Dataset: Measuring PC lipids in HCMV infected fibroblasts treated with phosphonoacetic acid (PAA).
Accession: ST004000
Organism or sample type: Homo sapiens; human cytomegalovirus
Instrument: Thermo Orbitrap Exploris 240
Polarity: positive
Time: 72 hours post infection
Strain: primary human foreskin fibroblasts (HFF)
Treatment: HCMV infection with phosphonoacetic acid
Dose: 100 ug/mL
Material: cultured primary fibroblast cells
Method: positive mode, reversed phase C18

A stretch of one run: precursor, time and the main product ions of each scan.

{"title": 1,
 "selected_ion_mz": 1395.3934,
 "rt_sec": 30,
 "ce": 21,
 "peak_list": [[203.085,100.0],[214.062,15.5],[221.898,17.7],[230.964,23.5],[271.313,21.2],[779.576,23.8],[1100.175,19.4],[1377.037,21.6]]}

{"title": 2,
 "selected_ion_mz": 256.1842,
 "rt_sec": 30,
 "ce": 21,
 "peak_list": [[50.067,1.6],[64.911,1.8],[113.138,2.0],[119.067,1.7],[138.914,1.8],[194.009,12.9],[256.184,100.0]]}

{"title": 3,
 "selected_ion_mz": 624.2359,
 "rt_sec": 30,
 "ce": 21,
 "peak_list": [[70.885,36.3],[87.938,32.2],[107.099,33.7],[219.849,30.6],[221.084,54.7],[239.095,54.0],[295.103,46.7],[393.435,33.4],[624.236,100.0]]}

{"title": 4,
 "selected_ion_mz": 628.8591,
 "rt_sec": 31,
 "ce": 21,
 "peak_list": [[196.006,89.4],[225.268,85.9],[343.004,88.6],[428.999,92.7],[568.875,87.8],[617.318,100.0]]}

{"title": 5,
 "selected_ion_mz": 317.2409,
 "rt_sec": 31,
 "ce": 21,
 "peak_list": [[102.128,100.0],[160.204,26.3],[223.166,22.9],[228.262,23.1],[230.258,20.9]]}

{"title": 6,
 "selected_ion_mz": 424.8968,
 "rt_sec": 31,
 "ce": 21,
 "peak_list": [[154.017,23.0],[158.964,100.0],[288.920,40.3],[424.897,81.4]]}

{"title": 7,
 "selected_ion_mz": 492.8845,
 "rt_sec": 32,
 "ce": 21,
 "peak_list": [[66.911,6.6],[84.071,7.0],[102.128,100.0],[103.043,7.2],[158.964,22.6],[202.078,53.5],[264.771,7.2],[376.822,6.8]]}

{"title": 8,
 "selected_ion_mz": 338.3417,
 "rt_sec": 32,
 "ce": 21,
 "peak_list": [[62.039,12.2],[96.903,12.5],[104.051,11.6],[107.141,12.2],[202.078,81.5],[221.762,11.7],[338.342,100.0]]}

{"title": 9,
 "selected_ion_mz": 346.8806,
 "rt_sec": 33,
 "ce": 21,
 "peak_list": [[80.948,32.1],[87.898,15.6],[108.071,15.8],[155.085,16.9],[202.078,100.0],[321.920,18.8],[323.082,15.6]]}

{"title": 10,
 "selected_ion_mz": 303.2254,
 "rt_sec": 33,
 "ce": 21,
 "peak_list": [[56.953,15.0],[102.128,42.0],[109.071,14.4],[158.040,15.0],[201.171,18.0],[202.077,100.0],[203.085,21.2],[264.890,16.5]]}

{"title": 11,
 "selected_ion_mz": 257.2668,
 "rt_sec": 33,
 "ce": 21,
 "peak_list": [[95.056,7.2],[148.154,7.4],[196.004,6.9],[202.078,53.9],[203.084,10.2],[209.764,7.5],[257.267,100.0]]}

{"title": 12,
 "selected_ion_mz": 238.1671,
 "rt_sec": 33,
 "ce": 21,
 "peak_list": [[81.005,7.6],[131.085,29.8],[132.089,28.6],[145.006,9.2],[173.902,8.2],[202.078,48.6],[203.084,8.1],[238.167,100.0]]}

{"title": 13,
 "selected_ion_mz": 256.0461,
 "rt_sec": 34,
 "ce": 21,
 "peak_list": [[54.925,7.1],[83.073,7.2],[145.909,7.4],[173.090,7.2],[179.858,7.8],[194.009,54.2],[202.078,51.4],[203.085,11.1],[256.046,100.0]]}

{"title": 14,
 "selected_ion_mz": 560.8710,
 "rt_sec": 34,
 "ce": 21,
 "peak_list": [[62.929,14.6],[64.534,14.1],[68.662,13.6],[114.048,14.3],[121.320,15.0],[128.621,14.5],[160.727,15.6],[181.746,12.6],[203.086,100.0],[248.341,14.6]]}

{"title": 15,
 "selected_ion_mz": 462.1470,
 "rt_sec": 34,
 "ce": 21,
 "peak_list": [[101.133,15.1],[103.861,14.5],[144.943,17.1],[200.972,14.8],[203.085,100.0],[212.207,14.5],[297.701,16.0],[378.710,16.0],[422.468,14.6],[457.319,18.2]]}

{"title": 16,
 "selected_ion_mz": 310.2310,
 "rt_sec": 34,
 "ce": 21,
 "peak_list": [[57.084,16.5],[58.009,17.0],[87.108,12.1],[125.107,27.1],[164.042,15.9],[207.185,36.2],[210.759,14.2],[310.230,100.0]]}

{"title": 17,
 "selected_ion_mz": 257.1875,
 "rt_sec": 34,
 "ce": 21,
 "peak_list": [[53.023,8.3],[80.938,7.2],[186.001,8.0],[196.770,7.8],[257.188,100.0]]}

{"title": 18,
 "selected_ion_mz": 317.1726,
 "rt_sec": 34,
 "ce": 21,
 "peak_list": [[70.988,17.4],[96.111,16.6],[102.128,55.9],[155.065,18.8],[203.085,100.0],[252.922,17.4],[266.071,18.9],[317.172,63.5]]}

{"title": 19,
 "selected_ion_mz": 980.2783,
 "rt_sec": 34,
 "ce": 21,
 "peak_list": [[114.381,75.4],[118.968,67.0],[161.431,61.4],[202.090,100.0],[274.610,62.9],[374.854,60.1]]}

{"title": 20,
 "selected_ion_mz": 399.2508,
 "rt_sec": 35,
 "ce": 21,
 "peak_list": [[57.055,99.7],[65.918,82.5],[75.085,89.1],[165.080,85.8],[167.041,89.0],[215.888,85.4],[353.296,100.0]]}

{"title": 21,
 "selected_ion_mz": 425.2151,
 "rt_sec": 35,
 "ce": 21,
 "peak_list": [[54.912,19.4],[80.911,24.0],[90.977,28.5],[158.964,100.0],[193.154,22.1],[255.009,22.6],[270.061,21.1],[379.658,19.6],[384.736,22.1],[425.214,79.5]]}

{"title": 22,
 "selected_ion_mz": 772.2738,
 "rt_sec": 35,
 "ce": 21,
 "peak_list": [[112.049,83.9],[221.084,100.0],[302.757,85.5],[619.579,84.5]]}

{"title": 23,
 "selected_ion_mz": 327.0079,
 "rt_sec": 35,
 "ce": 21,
 "peak_list": [[58.902,15.8],[80.079,18.8],[86.024,21.3],[203.085,100.0],[241.842,17.5],[264.119,18.7],[283.961,17.2]]}

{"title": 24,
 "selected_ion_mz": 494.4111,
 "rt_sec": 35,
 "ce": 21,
 "peak_list": [[52.907,72.6],[59.932,73.8],[67.022,81.8],[77.019,80.1],[81.876,100.0],[86.085,75.9],[315.153,79.9],[332.729,83.7]]}

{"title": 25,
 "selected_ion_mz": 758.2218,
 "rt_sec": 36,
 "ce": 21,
 "peak_list": [[81.965,2.4],[130.038,2.4],[145.186,2.5],[149.045,6.9],[192.962,2.4],[193.164,2.5],[203.085,15.4],[225.042,3.0],[239.095,8.6],[281.051,8.4],[299.062,33.8],[310.940,2.5],[341.017,5.3],[344.977,3.3],[355.070,13.4],[359.027,16.2],[415.037,13.6],[429.088,10.1],[448.432,2.2],[503.106,9.0],[758.222,100.0]]}

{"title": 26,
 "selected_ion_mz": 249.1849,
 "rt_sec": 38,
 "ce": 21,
 "peak_list": [[57.010,20.1],[68.902,17.4],[95.872,14.6],[96.874,16.5],[146.065,16.5],[217.891,17.5],[249.184,100.0]]}

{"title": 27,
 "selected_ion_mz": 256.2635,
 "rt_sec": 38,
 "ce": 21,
 "peak_list": [[194.009,12.6],[213.793,1.4],[256.264,100.0]]}

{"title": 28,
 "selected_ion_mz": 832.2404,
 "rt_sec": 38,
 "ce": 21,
 "peak_list": [[115.065,6.1],[177.188,6.5],[203.085,28.3],[221.084,13.9],[225.043,9.6],[239.094,14.2],[281.051,9.5],[299.062,24.2],[317.026,6.2],[355.070,55.2],[359.028,7.9],[415.037,12.1],[832.240,100.0]]}

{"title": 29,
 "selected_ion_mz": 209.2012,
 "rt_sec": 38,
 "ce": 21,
 "peak_list": [[82.927,2.3],[88.087,2.2],[209.201,100.0]]}

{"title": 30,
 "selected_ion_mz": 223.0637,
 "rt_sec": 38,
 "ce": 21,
 "peak_list": [[149.023,21.5],[155.170,13.5],[203.086,91.4],[223.064,100.0]]}

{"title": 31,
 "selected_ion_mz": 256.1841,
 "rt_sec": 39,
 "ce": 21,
 "peak_list": [[54.901,1.6],[125.150,1.7],[126.046,1.7],[194.010,12.9],[203.085,11.2],[213.102,1.5],[217.970,1.9],[256.184,100.0]]}

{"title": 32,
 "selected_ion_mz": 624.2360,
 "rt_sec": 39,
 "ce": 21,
 "peak_list": [[95.077,14.3],[112.884,17.8],[167.923,14.6],[203.085,100.0],[221.085,22.2],[225.042,18.1],[283.985,18.8],[370.933,16.6],[401.338,16.1],[624.236,54.3]]}

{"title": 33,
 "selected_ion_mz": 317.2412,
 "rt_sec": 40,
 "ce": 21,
 "peak_list": [[100.873,14.6],[102.128,57.2],[103.137,13.6],[173.966,13.1],[203.085,100.0],[241.769,13.0]]}

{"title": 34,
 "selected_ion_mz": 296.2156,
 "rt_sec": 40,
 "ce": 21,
 "peak_list": [[104.081,6.1],[125.107,19.0],[189.196,7.5],[207.185,46.1],[296.216,100.0]]}

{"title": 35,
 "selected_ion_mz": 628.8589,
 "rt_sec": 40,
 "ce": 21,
 "peak_list": [[158.965,16.3],[173.118,13.4],[203.085,100.0],[356.909,22.9],[476.895,14.4],[492.882,16.7]]}

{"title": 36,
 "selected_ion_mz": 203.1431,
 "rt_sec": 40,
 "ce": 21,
 "peak_list": [[51.982,19.7],[106.020,16.6],[161.096,29.7],[171.140,17.7],[201.030,16.7],[203.143,100.0]]}

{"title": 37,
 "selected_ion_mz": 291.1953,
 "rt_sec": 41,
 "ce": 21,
 "peak_list": [[61.081,18.9],[63.001,16.7],[131.935,20.4],[160.163,17.3],[190.934,21.3],[203.085,100.0],[277.898,17.6],[291.195,60.5]]}

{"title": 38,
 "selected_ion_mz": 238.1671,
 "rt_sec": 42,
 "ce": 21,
 "peak_list": [[54.073,6.1],[131.085,23.2],[132.089,24.1],[195.872,6.2],[208.140,6.2],[238.167,100.0]]}

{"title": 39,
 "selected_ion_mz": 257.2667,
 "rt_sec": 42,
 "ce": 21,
 "peak_list": [[93.080,9.4],[101.958,9.9],[168.096,8.5],[201.189,9.1],[203.085,51.6],[211.990,8.6],[257.267,100.0]]}

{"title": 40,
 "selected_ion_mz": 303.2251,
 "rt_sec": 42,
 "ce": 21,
 "peak_list": [[51.003,18.3],[102.128,58.7],[203.086,100.0],[291.808,17.3]]}

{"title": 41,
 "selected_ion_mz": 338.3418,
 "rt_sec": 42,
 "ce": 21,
 "peak_list": [[52.005,11.9],[255.096,14.2],[287.001,13.8],[328.312,11.8],[338.342,100.0]]}

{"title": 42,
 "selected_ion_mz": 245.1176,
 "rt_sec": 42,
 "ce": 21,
 "peak_list": [[53.042,37.6],[59.888,40.5],[185.953,36.8],[245.117,100.0]]}

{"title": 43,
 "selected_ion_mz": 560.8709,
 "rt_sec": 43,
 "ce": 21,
 "peak_list": [[158.964,26.3],[203.086,100.0],[424.899,17.1],[471.752,13.5],[560.877,15.2]]}

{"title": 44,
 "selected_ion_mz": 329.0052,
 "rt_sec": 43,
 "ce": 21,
 "peak_list": [[51.013,77.1],[109.899,93.7],[204.958,88.6],[211.005,100.0]]}

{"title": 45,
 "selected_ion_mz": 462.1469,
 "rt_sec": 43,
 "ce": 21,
 "peak_list": [[79.901,16.6],[110.064,14.8],[111.069,17.7],[135.961,15.4],[177.074,14.0],[200.855,15.9],[203.085,100.0],[271.798,14.6],[301.953,16.4],[449.053,14.3]]}

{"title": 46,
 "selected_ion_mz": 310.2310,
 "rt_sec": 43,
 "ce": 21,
 "peak_list": [[52.978,16.0],[69.944,18.6],[89.050,15.0],[125.107,22.4],[207.185,43.0],[310.231,100.0]]}

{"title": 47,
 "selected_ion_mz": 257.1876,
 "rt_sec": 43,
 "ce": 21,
 "peak_list": [[57.038,10.0],[105.981,9.4],[116.939,9.6],[125.168,9.5],[131.037,8.9],[201.124,11.5],[213.145,9.3],[257.188,100.0]]}

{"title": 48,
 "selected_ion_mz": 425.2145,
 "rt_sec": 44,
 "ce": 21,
 "peak_list": [[50.016,21.0],[69.089,18.6],[81.003,23.4],[158.964,96.3],[202.090,31.4],[281.178,20.0],[288.922,32.2],[293.328,18.8],[302.141,18.8],[372.331,20.1],[425.214,100.0]]}

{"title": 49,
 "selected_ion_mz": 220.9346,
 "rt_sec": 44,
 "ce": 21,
 "peak_list": [[69.055,12.5],[78.011,12.4],[90.977,42.9],[104.113,15.3],[137.060,13.4],[139.958,12.5],[202.078,100.0],[214.040,13.2]]}

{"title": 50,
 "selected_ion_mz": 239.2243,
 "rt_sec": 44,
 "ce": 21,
 "peak_list": [[102.128,100.0],[102.886,58.2],[135.823,78.2]]}

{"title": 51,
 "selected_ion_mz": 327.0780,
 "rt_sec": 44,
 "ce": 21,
 "peak_list": [[69.995,14.6],[100.051,14.9],[202.078,100.0],[294.009,13.4],[327.079,44.6]]}
